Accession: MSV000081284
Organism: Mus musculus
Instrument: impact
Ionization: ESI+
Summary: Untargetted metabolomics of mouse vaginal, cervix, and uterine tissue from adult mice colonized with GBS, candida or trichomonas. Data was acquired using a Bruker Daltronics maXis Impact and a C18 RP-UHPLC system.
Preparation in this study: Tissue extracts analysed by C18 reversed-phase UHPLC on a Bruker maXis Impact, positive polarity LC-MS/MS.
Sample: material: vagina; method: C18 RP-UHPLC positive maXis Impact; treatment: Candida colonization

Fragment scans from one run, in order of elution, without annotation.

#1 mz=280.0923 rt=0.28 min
```
96.9212[6]
104.1067[7]
164.9301[100]
180.9045[2]
186.9106[11]
204.9225[5]
221.0175[12]
```

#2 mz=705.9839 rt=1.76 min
```
602.0200[18]
644.0107[100]
645.0042[6]
705.9771[27]
```

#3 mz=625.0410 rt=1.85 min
```
477.9891[4]
540.0053[10]
558.0168[3]
622.0289[100]
623.0319[17]
```

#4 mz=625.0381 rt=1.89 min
```
477.9893[4]
540.0058[10]
558.0159[3]
622.0291[100]
623.0318[17]
```

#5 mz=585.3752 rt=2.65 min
```
102.0913[39]
123.1174[10]
145.0508[3]
184.1711[4]
202.1079[44]
284.1871[10]
285.1932[4]
302.1995[10]
385.2727[5]
402.2142[5]
467.3495[4]
485.3676[3]
558.0203[11]
585.3720[100]
```

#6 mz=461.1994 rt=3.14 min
```
459.1853[56]
461.1992[100]
```

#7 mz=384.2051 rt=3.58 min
```
89.0620[10]
177.1124[6]
202.1063[9]
233.0748[6]
331.2162[12]
359.1787[6]
381.1988[6]
381.7056[14]
382.2015[10]
384.2047[100]
```

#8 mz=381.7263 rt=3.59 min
```
89.0597[43]
133.0856[61]
144.0781[31]
145.0484[49]
174.0729[29]
177.1113[50]
183.1498[31]
189.0446[37]
202.1073[61]
207.0546[100]
233.0683[51]
251.0771[52]
277.0942[48]
313.2080[34]
321.1195[41]
331.2211[72]
359.1796[55]
```

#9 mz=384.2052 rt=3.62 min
```
72.0806[3]
156.1398[13]
157.1410[2]
178.1217[18]
183.1497[27]
184.1523[4]
196.1323[4]
202.1044[2]
205.0930[2]
205.1311[100]
206.1340[3]
223.1435[4]
313.2068[2]
384.2069[2]
```

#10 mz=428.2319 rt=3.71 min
```
89.0600[14]
133.0853[13]
177.1129[11]
202.1079[11]
251.0797[11]
365.1540[6]
403.2117[7]
425.2263[20]
425.7231[32]
426.2206[9]
428.2303[100]
```

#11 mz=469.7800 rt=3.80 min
```
89.0596[63]
133.0861[100]
177.1129[51]
188.1015[22]
202.1071[31]
233.0795[21]
240.1095[25]
447.2375[34]
```

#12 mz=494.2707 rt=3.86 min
```
89.0613[9]
110.0695[6]
177.1126[7]
385.0496[12]
491.2520[16]
492.2612[6]
494.2704[100]
```
